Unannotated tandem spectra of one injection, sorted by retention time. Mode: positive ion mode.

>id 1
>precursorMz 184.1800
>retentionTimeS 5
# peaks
82.9989 : 0.314
84.0803 : 0.094
101.0080 : 0.137
101.1103 : 0.195
124.0215 : 0.241
143.0590 : 0.228
184.1790 : 1.000

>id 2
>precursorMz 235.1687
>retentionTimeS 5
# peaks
57.0708 : 0.079
57.0777 : 0.060
98.9737 : 0.116
114.9788 : 0.010
165.0908 : 0.036
179.1006 : 0.108
179.1113 : 0.019
218.1097 : 0.028
235.1679 : 1.000

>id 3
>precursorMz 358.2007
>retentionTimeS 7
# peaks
98.9743 : 0.037
165.0703 : 0.026
167.0868 : 0.029
214.9545 : 0.028
215.0290 : 0.024
228.0934 : 0.034
229.0405 : 0.031
247.0544 : 0.022
256.9651 : 0.662
265.0558 : 0.031
297.9889 : 0.028
298.9575 : 0.028
341.0927 : 1.000
358.1996 : 0.219

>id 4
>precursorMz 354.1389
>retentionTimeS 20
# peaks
59.0485 : 0.072
115.0280 : 0.049
117.0237 : 0.043
131.0277 : 1.000
141.0070 : 0.021
143.0003 : 0.021
171.0585 : 0.032
189.0675 : 0.114
247.1068 : 0.316
265.1143 : 0.032
317.0446 : 0.028
319.0889 : 0.021
337.0984 : 0.118

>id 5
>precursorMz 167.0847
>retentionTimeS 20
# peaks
108.0782 : 0.029
115.0477 : 0.086
127.0467 : 0.027
128.0590 : 0.039
141.0621 : 0.058
150.0379 : 0.029
151.0471 : 0.102
152.0552 : 0.756
163.0464 : 0.035
164.0522 : 0.058
165.0626 : 1.000

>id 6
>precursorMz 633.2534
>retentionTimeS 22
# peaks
136.9390 : 0.097
284.9636 : 0.098
300.9429 : 0.118
303.1329 : 0.101
333.1444 : 0.252
453.1924 : 0.096
468.9505 : 0.112
535.0148 : 0.097
535.0762 : 0.090
551.2063 : 0.197
572.9890 : 0.185
573.1350 : 0.093
615.2277 : 0.253
633.2484 : 1.000

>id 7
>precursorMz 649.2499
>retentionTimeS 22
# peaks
284.9645 : 0.106
291.0427 : 0.120
299.1392 : 0.315
300.9480 : 0.104
387.0422 : 0.141
469.0269 : 0.130
485.0538 : 0.209
531.2143 : 0.165
551.1985 : 0.154
551.2349 : 0.168
589.1028 : 0.102
589.2299 : 0.131
631.2351 : 0.180
649.2513 : 1.000

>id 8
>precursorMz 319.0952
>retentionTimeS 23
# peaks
96.9238 : 0.009
136.9397 : 0.247
138.9381 : 0.468
138.9952 : 0.011
218.9432 : 0.102
220.9052 : 0.009
220.9420 : 0.287
233.0349 : 0.026
236.9144 : 0.143
274.9115 : 0.009
319.0944 : 1.000

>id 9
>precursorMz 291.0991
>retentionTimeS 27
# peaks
94.9326 : 0.014
95.0888 : 0.021
104.9945 : 0.007
152.0590 : 0.035
167.0890 : 0.068
170.1148 : 0.037
184.9235 : 0.010
208.1470 : 0.010
231.0555 : 0.043
273.1089 : 0.071
274.1771 : 0.047
291.1004 : 1.000

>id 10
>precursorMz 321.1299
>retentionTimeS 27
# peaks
59.0624 : 0.013
138.9383 : 0.010
140.9888 : 0.010
160.9069 : 0.016
235.0367 : 0.140
265.0269 : 0.007
321.1298 : 1.000

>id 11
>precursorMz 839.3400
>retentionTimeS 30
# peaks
425.1361 : 0.442
453.1673 : 1.000
839.3400 : 0.138

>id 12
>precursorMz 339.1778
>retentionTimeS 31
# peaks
69.0332 : 0.276
98.9730 : 0.549
119.0897 : 0.218
135.0853 : 0.619
147.0678 : 0.363
149.1328 : 0.325
158.9983 : 0.947
213.1609 : 0.389
222.1518 : 0.397
222.1871 : 0.298
256.9662 : 0.945
278.9578 : 1.000
279.0386 : 0.222
322.2431 : 0.478

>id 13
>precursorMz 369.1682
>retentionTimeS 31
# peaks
67.0581 : 0.030
105.0696 : 0.328
236.9434 : 0.114
352.1798 : 0.069
369.1712 : 1.000

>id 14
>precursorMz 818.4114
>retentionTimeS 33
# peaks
119.0863 : 0.122
135.0806 : 0.033
267.1228 : 0.021
281.1391 : 0.065
387.1810 : 0.282
404.2070 : 0.150
415.2118 : 1.000
432.2384 : 0.465
818.4086 : 0.222

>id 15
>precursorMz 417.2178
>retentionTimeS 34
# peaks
91.0545 : 0.016
107.0871 : 0.014
117.0702 : 0.019
119.0859 : 0.681
120.0894 : 0.442
121.0933 : 0.120
133.0658 : 0.014
135.0797 : 0.051
136.0854 : 0.032
137.0869 : 0.014
283.1431 : 0.015
399.2095 : 0.014
417.2175 : 1.000

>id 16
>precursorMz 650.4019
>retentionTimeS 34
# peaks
119.0865 : 0.058
135.0806 : 0.025
203.1458 : 0.020
219.1740 : 0.846
236.1369 : 0.026
281.1385 : 0.021
387.1857 : 0.026
415.2116 : 0.251
432.2363 : 0.075
437.1904 : 0.034
453.1584 : 0.018
650.4054 : 1.000

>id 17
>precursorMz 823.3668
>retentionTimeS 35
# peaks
409.1628 : 0.243
437.1940 : 1.000
823.3655 : 0.260

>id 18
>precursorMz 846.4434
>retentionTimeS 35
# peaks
119.0860 : 0.135
135.0810 : 0.060
281.1390 : 0.128
295.1183 : 0.043
397.2010 : 0.042
415.2108 : 1.000
432.2374 : 0.473
846.4393 : 0.163

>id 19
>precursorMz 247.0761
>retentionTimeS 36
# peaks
65.0415 : 0.081
79.0603 : 0.062
91.0556 : 0.496
97.0634 : 0.079
105.0751 : 0.046
133.0647 : 0.120
135.0830 : 0.047
155.0132 : 0.230
189.0911 : 0.041
229.1591 : 0.030
247.0787 : 1.000

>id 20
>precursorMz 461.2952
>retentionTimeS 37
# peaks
107.0873 : 0.023
119.0861 : 0.523
120.0895 : 0.274
135.0810 : 0.147
136.0852 : 0.081
281.1393 : 0.056
282.1421 : 0.082
398.2019 : 0.025
415.2121 : 0.104
416.2157 : 1.000
444.2077 : 0.039

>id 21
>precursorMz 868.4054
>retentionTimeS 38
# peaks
453.1663 : 1.000
454.1707 : 0.968

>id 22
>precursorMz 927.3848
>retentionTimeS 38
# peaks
453.1607 : 0.092
513.1793 : 1.000
867.3566 : 0.157
927.3765 : 0.457

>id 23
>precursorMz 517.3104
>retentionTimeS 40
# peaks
100.1140 : 0.171
101.1090 : 0.297
102.1286 : 1.000
103.0886 : 0.305
103.1328 : 0.271
119.0878 : 0.115
120.0866 : 0.079
383.0909 : 0.076
415.2126 : 0.083
416.2162 : 0.096
418.2133 : 0.084
418.2297 : 0.083
457.1500 : 0.196
515.7070 : 0.068

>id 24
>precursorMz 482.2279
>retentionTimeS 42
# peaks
175.0162 : 0.046
275.0737 : 0.022
321.0252 : 0.023
331.1293 : 0.212
369.1813 : 0.044
377.0934 : 0.121
387.1899 : 0.161
409.1199 : 0.115
422.2207 : 0.060
429.3296 : 0.024
433.1536 : 0.314
447.3476 : 0.037
465.1801 : 1.000
465.3606 : 0.032

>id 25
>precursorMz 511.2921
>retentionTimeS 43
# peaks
97.0777 : 0.320
143.1549 : 0.157
331.1223 : 0.086
332.1337 : 0.142
387.1847 : 0.081
388.1969 : 0.161
395.0999 : 0.155
396.1023 : 0.216
434.1653 : 0.199
451.1707 : 0.197
452.1689 : 0.534
453.1656 : 0.172
466.1942 : 0.177
494.2136 : 1.000

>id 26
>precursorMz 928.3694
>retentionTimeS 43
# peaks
379.1045 : 0.024
415.2095 : 0.031
453.1587 : 0.158
454.1636 : 0.125
513.1786 : 0.977
514.1833 : 1.000
514.3157 : 0.298
867.3668 : 0.037
868.3649 : 0.890

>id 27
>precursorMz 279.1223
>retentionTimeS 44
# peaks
54.9891 : 0.026
98.9767 : 1.000
111.0446 : 0.036
133.0654 : 0.052
149.0231 : 0.290
158.9961 : 0.661
159.0336 : 0.482
173.0508 : 0.031
183.0426 : 0.023
201.0465 : 0.428
205.0834 : 0.035
219.0176 : 0.090
219.0562 : 0.245
219.0887 : 0.094

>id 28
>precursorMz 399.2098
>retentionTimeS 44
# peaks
88.1102 : 0.029
119.0848 : 0.485
120.0903 : 0.225
133.0630 : 0.064
173.0981 : 0.074
185.0920 : 0.042
199.0705 : 0.263
213.0597 : 0.109
227.0652 : 0.112
256.9701 : 0.329
279.0548 : 0.124
299.1632 : 0.773
338.9657 : 1.000
399.2084 : 0.837

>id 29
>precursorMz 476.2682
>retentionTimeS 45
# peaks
59.0616 : 0.305
119.0827 : 0.449
120.0910 : 0.306
263.2356 : 0.226
281.2454 : 1.000
297.1352 : 0.294
393.2309 : 0.249
415.2289 : 0.320
417.2203 : 0.441
441.3620 : 0.220
459.2112 : 0.642
459.2326 : 0.231
459.2899 : 0.373
459.3611 : 0.986

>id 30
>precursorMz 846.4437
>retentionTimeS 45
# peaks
119.0862 : 0.117
135.0810 : 0.045
281.1391 : 0.110
295.1184 : 0.030
397.2015 : 0.033
415.2107 : 1.000
432.2374 : 0.293
846.4405 : 0.117

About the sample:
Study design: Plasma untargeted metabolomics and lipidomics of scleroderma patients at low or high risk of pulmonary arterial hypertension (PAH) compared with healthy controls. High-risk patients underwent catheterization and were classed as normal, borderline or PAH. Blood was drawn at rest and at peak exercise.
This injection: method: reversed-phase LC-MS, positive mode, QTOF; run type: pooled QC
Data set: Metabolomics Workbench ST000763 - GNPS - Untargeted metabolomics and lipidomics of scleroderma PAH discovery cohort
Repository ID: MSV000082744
